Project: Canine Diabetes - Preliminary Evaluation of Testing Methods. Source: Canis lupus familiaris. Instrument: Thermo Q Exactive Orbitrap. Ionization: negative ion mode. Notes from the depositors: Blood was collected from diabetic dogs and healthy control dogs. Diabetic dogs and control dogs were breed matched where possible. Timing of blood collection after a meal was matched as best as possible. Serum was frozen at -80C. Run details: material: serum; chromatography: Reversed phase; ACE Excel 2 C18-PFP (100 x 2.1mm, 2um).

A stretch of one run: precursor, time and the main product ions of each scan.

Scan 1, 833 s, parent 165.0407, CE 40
{"peak_mz": [149.0096,165.0408,74.9902,93.0013,91.0217,116.9286,96.9695,136.9330,150.0106,78.9585,121.0299,136.8916,121.9053,108.9374], "I": [1.000,0.114,0.092,0.089,0.080,0.039,0.021,0.016,0.013,0.013,0.012,0.011,0.011,0.010]}

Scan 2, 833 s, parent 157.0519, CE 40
{"peak_mz": [89.0242,57.9749,130.0413,114.9343,64.0729], "I": [1.000,0.487,0.428,0.423,0.250]}

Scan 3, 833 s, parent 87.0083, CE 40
{"peak_mz": [87.0085], "I": [1.000]}

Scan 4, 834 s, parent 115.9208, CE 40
{"peak_mz": [99.9257,97.9311,89.0142,115.9207], "I": [1.000,0.084,0.019,0.017]}

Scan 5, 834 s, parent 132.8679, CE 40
{"peak_mz": [132.8680,106.0408,65.0141,91.0299,110.0856,56.9675], "I": [1.000,0.011,0.010,0.008,0.007,0.006]}

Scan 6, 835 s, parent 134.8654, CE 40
{"peak_mz": [134.8657,99.9257], "I": [1.000,0.184]}

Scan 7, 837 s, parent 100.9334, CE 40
{"peak_mz": [100.9334,83.9306], "I": [1.000,0.018]}

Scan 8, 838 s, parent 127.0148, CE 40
{"peak_mz": [127.0147,82.9458,66.3082,75.3483], "I": [1.000,0.964,0.743,0.712]}

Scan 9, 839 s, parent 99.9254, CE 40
{"peak_mz": [99.9258,97.9312], "I": [1.000,0.059]}

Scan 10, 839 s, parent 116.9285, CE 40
{"peak_mz": [116.9286,99.9257,100.9257], "I": [1.000,0.348,0.010]}

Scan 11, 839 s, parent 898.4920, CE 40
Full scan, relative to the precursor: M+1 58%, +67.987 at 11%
{"peak_mz": [116.9286,99.9258,112.9860], "I": [1.000,0.060,0.010]}

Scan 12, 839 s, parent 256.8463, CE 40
{"peak_mz": [116.9286,99.9257,92.0876,116.9616], "I": [1.000,0.078,0.070,0.017]}

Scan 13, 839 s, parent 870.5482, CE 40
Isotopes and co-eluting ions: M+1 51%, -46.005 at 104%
{"peak_mz": [112.9856,147.9312,749.8176,695.9804,185.9352,88.9720], "I": [1.000,0.227,0.227,0.219,0.190,0.171]}

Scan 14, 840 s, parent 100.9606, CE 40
{"peak_mz": [100.9608,83.9304], "I": [1.000,0.055]}

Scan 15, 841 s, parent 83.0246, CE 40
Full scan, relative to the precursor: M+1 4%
{"peak_mz": [83.0246,68.0010], "I": [1.000,0.020]}

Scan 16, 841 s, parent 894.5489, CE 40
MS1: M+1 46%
{"peak_mz": [112.9860,334.8885,108.8508,64.9337], "I": [1.000,0.078,0.072,0.066]}

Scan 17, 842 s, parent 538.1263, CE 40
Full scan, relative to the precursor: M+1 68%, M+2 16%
{"peak_mz": [99.9258,474.1337,118.9252,166.8210,204.0848,166.8914,95.0925], "I": [1.000,0.311,0.263,0.196,0.183,0.158,0.149]}

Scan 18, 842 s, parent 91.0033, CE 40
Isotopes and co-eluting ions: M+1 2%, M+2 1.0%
{"peak_mz": [65.0139,72.0266,53.9131,74.9905], "I": [1.000,0.617,0.556,0.500]}

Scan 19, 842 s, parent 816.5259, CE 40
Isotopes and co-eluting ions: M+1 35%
{"peak_mz": [279.2339,303.2320,255.2332,78.9585,766.5394,770.3173,532.1993,327.8823,116.9291,265.9244,211.9234,88.0279], "I": [1.000,0.771,0.558,0.315,0.280,0.161,0.149,0.148,0.132,0.132,0.127,0.126]}

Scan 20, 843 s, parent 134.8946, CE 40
{"peak_mz": [134.8946,99.9257], "I": [1.000,0.084]}

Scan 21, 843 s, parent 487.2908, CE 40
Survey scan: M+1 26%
{"peak_mz": [66.9639,226.9618,198.1002,58.0806], "I": [1.000,0.996,0.971,0.873]}

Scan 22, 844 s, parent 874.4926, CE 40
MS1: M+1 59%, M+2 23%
{"peak_mz": [116.9287,99.9254,748.5118,708.9465,551.3328,432.2734,406.7556,89.8934], "I": [1.000,0.033,0.031,0.029,0.026,0.026,0.023,0.023]}

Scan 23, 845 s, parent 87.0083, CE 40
{"peak_mz": [87.0085,60.4763,56.1007], "I": [1.000,0.175,0.166]}

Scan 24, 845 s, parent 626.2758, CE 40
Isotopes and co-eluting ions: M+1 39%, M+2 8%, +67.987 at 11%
{"peak_mz": [116.9286,99.9258,254.0900,573.5438,530.3641,460.8531,141.0624], "I": [1.000,0.057,0.016,0.016,0.015,0.014,0.013]}

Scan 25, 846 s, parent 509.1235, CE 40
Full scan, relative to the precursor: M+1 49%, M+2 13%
{"peak_mz": [92.0810,99.9258,281.2476,177.9400,509.1281,177.9031,77.8875,387.1552], "I": [1.000,0.509,0.479,0.462,0.363,0.357,0.352,0.298]}

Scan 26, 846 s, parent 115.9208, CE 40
{"peak_mz": [99.9258,97.9312,115.9209,89.0142], "I": [1.000,0.070,0.017,0.016]}

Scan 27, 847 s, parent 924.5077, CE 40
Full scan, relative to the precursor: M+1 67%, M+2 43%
{"peak_mz": [116.9287,99.9258,401.2148,836.0381,97.9388,77.9787,278.1420,95.9193], "I": [1.000,0.085,0.027,0.024,0.021,0.021,0.021,0.019]}

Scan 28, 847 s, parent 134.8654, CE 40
{"peak_mz": [134.8657,99.9257], "I": [1.000,0.223]}

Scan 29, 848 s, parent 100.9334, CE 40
{"peak_mz": [100.9334,83.9304], "I": [1.000,0.010]}

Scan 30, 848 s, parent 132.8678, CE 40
{"peak_mz": [132.8680,114.0421,97.9311,106.0585], "I": [1.000,0.007,0.007,0.007]}

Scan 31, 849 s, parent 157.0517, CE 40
{"peak_mz": [89.0242,130.0412,116.9286,157.0518,115.0303,120.1594,100.0899], "I": [1.000,0.698,0.477,0.400,0.380,0.284,0.274]}

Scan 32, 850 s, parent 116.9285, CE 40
{"peak_mz": [116.9286,99.9258,100.9257], "I": [1.000,0.351,0.012]}

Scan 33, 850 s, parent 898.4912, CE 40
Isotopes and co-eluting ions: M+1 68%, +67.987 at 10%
{"peak_mz": [116.9286,99.9256], "I": [1.000,0.054]}

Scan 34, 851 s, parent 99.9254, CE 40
{"peak_mz": [99.9258,97.9313], "I": [1.000,0.053]}

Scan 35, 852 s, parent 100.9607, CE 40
{"peak_mz": [100.9608,83.9304], "I": [1.000,0.075]}

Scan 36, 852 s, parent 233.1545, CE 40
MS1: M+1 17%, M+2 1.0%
{"peak_mz": [233.1548,217.1231], "I": [1.000,0.005]}

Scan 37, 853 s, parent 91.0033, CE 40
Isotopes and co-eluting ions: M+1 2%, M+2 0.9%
{"peak_mz": [65.0142,66.2499,70.6990,56.1254], "I": [1.000,0.707,0.667,0.618]}

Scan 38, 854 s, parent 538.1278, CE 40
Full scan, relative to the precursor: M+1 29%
{"peak_mz": [99.9257,118.9243,422.2929,420.1937], "I": [1.000,0.267,0.195,0.194]}

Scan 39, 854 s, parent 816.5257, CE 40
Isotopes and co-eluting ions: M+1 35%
{"peak_mz": [279.2332,255.2332,78.9585,303.2336,766.5388,116.9285,269.2478,655.7057,622.0416], "I": [1.000,0.826,0.579,0.363,0.340,0.229,0.194,0.155,0.151]}

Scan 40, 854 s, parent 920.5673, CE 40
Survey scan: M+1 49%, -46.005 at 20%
{"peak_mz": [112.9859,474.2801,416.1160,194.9053,83.9421,83.9159,344.9070,69.8941,97.9799], "I": [1.000,0.316,0.273,0.271,0.236,0.230,0.229,0.224,0.208]}

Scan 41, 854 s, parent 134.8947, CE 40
{"peak_mz": [134.8946,99.9257], "I": [1.000,0.074]}

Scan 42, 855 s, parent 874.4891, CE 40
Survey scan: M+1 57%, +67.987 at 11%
{"peak_mz": [116.9285,99.9262,317.1472,315.8542,147.8701,455.1633,61.9179], "I": [1.000,0.024,0.021,0.021,0.020,0.019,0.018]}

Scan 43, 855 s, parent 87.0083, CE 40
{"peak_mz": [87.0085,68.0431], "I": [1.000,0.161]}

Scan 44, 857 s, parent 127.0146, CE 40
{"peak_mz": [82.9455,92.0873], "I": [1.000,0.942]}

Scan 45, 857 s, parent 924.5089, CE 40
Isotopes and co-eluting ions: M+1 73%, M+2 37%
{"peak_mz": [116.9286,92.0811,99.9259,451.7281,740.0904,387.0641,101.0355], "I": [1.000,0.082,0.071,0.025,0.024,0.023,0.020]}

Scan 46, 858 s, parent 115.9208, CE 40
{"peak_mz": [99.9258,97.9311,89.0140,115.9207], "I": [1.000,0.077,0.016,0.012]}

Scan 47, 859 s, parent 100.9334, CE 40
{"peak_mz": [100.9334,83.9303], "I": [1.000,0.012]}

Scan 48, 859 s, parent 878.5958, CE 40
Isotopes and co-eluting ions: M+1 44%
{"peak_mz": [92.0875,78.9585,281.2495,116.9295,202.0107], "I": [1.000,0.647,0.590,0.561,0.525]}

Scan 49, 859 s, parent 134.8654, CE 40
{"peak_mz": [134.8657,99.9258], "I": [1.000,0.217]}

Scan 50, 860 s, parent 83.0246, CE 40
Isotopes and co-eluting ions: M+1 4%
{"peak_mz": [83.0247,66.9588,68.0008,75.0508,60.9854], "I": [1.000,0.016,0.010,0.008,0.008]}

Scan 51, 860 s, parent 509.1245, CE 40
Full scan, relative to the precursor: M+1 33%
{"peak_mz": [99.9254,509.1184,177.9391,408.1047,92.0450], "I": [1.000,0.990,0.672,0.491,0.479]}

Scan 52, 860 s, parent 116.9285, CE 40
{"peak_mz": [116.9286,99.9258,100.9260], "I": [1.000,0.329,0.009]}

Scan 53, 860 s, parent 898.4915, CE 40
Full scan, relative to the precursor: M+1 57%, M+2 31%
{"peak_mz": [116.9286,99.9258,114.9344], "I": [1.000,0.066,0.011]}

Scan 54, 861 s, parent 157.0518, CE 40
{"peak_mz": [89.0235,157.0518,51.3409,55.8449], "I": [1.000,0.979,0.640,0.604]}

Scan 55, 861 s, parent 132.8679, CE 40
{"peak_mz": [132.8680,106.0413,65.0139,53.9580], "I": [1.000,0.009,0.009,0.007]}

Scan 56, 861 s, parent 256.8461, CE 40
{"peak_mz": [116.9286,99.9258,92.0875,117.9281,145.8310,170.8775,59.0645,146.1071,56.9671], "I": [1.000,0.097,0.064,0.013,0.012,0.012,0.012,0.011,0.011]}

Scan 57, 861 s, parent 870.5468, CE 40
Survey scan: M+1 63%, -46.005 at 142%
{"peak_mz": [112.9859,562.1226,375.1931,73.0665,241.8831], "I": [1.000,0.219,0.216,0.206,0.193]}

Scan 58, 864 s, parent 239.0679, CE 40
{"peak_mz": [223.0293,239.0670,207.0421,92.0872,93.0011,74.9903,116.9286,149.0096], "I": [1.000,0.451,0.264,0.098,0.095,0.081,0.081,0.067]}

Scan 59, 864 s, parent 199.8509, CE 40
{"peak_mz": [199.8519,99.9256,164.8361,174.8190,185.7935], "I": [1.000,0.702,0.076,0.067,0.065]}

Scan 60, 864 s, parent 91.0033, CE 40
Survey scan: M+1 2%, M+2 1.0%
{"peak_mz": [65.0139,54.7908,63.2555,80.0548], "I": [1.000,0.273,0.263,0.229]}

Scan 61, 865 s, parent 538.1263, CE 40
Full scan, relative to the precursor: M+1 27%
{"peak_mz": [99.9254,118.9247,238.5860,53.3818,242.3907,332.8796,92.3588,73.6685,55.4728,271.6795,83.7683,97.8168,71.8521,90.7248], "I": [1.000,0.323,0.239,0.223,0.223,0.223,0.217,0.216,0.206,0.197,0.196,0.196,0.190,0.187]}

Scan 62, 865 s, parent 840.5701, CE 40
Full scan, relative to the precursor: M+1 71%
{"peak_mz": [78.9588,303.2311,463.7388,278.9095,332.1329], "I": [1.000,0.671,0.542,0.491,0.461]}

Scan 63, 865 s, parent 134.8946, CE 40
{"peak_mz": [134.8946,99.9257], "I": [1.000,0.078]}

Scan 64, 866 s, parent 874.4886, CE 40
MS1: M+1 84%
{"peak_mz": [116.9286,92.0868,704.2927,99.9259,67.9659,127.8479,62.0229,76.9772,162.0545], "I": [1.000,0.024,0.022,0.021,0.019,0.018,0.018,0.017,0.017]}

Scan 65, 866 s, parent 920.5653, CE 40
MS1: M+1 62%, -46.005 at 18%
{"peak_mz": [112.9856,209.8757,288.8524,261.1140,111.9459,514.8434,124.9114], "I": [1.000,0.166,0.165,0.162,0.161,0.157,0.155]}

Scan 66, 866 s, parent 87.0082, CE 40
{"peak_mz": [87.0083], "I": [1.000]}

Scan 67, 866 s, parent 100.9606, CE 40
{"peak_mz": [100.9608,83.9303], "I": [1.000,0.059]}

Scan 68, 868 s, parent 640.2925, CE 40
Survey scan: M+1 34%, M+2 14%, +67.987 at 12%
{"peak_mz": [116.9286,99.9259], "I": [1.000,0.054]}

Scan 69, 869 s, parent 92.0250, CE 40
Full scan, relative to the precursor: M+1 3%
{"peak_mz": [65.0139,92.0250,65.9979,50.0025], "I": [1.000,0.434,0.011,0.010]}

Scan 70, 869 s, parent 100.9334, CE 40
{"peak_mz": [100.9334,83.9304], "I": [1.000,0.012]}

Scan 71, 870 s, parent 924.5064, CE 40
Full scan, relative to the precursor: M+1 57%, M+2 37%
{"peak_mz": [116.9285,99.9254,690.7140,717.5212,450.8895,123.9980], "I": [1.000,0.061,0.018,0.018,0.015,0.012]}

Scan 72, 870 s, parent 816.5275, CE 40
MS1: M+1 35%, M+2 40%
{"peak_mz": [279.2339,255.2332,303.2352,766.5389,78.9585,333.7047,180.8201,208.1534], "I": [1.000,0.999,0.949,0.858,0.291,0.176,0.172,0.164]}

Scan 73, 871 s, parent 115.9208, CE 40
{"peak_mz": [99.9258,97.9311,89.0141], "I": [1.000,0.082,0.012]}

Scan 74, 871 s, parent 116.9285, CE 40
{"peak_mz": [116.9286,99.9257,100.9262], "I": [1.000,0.382,0.017]}

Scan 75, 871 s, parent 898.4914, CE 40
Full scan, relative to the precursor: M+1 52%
{"peak_mz": [116.9286,99.9259], "I": [1.000,0.060]}

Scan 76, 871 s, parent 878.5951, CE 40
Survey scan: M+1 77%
{"peak_mz": [78.9586,116.9286,195.1232,191.9421], "I": [1.000,0.652,0.626,0.476]}

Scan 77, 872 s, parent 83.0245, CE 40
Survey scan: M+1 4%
{"peak_mz": [83.0247,68.0009,66.9588,73.9566], "I": [1.000,0.032,0.010,0.006]}

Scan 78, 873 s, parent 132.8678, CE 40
{"peak_mz": [132.8680,65.0139,97.9316], "I": [1.000,0.016,0.008]}

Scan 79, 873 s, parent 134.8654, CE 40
{"peak_mz": [134.8657,99.9257], "I": [1.000,0.260]}

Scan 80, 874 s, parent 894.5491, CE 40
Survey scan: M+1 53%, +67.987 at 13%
{"peak_mz": [112.9857,92.0877,732.9437,862.1797,447.2535,417.2237,76.9772,82.8982,76.9727], "I": [1.000,0.114,0.073,0.061,0.060,0.058,0.055,0.051,0.049]}

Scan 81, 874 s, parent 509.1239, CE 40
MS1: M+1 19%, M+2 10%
{"peak_mz": [99.9257,177.9022,509.1254,116.9448,60.9934], "I": [1.000,0.288,0.285,0.221,0.199]}

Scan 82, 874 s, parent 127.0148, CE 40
{"peak_mz": [85.0402,122.6735,50.8493,65.6034,96.1424,112.6424], "I": [1.000,0.908,0.906,0.898,0.844,0.826]}

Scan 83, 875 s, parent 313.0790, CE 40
{"peak_mz": [91.0218,74.9902,93.0013,161.9447], "I": [1.000,0.400,0.181,0.085]}

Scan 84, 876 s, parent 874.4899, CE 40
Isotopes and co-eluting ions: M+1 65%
{"peak_mz": [116.9285,560.1166,729.7416,504.5089,596.7070], "I": [1.000,0.029,0.029,0.028,0.026]}

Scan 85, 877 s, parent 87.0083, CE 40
{"peak_mz": [87.0085], "I": [1.000]}

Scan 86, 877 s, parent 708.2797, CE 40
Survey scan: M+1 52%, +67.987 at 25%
{"peak_mz": [116.9287,92.0874,184.9161], "I": [1.000,0.053,0.047]}

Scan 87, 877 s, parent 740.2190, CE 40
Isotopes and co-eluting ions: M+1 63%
{"peak_mz": [116.9286,99.9255,255.2318,303.2331], "I": [1.000,0.061,0.036,0.033]}

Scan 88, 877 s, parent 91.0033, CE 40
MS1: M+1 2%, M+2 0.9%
{"peak_mz": [65.0140,65.4972,56.7817], "I": [1.000,0.171,0.171]}

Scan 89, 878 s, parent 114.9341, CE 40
{"peak_mz": [114.9342,97.9311,68.9952], "I": [1.000,0.319,0.011]}

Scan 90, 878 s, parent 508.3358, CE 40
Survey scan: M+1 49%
{"peak_mz": [283.2649,78.9586,508.3408,224.0696,103.1267,495.4637], "I": [1.000,0.321,0.205,0.036,0.026,0.025]}

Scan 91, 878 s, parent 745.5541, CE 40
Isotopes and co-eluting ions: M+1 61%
{"peak_mz": [78.9586,685.5283,168.0428,586.6034,291.3360,149.1089,55.0575], "I": [1.000,0.375,0.350,0.061,0.053,0.052,0.049]}
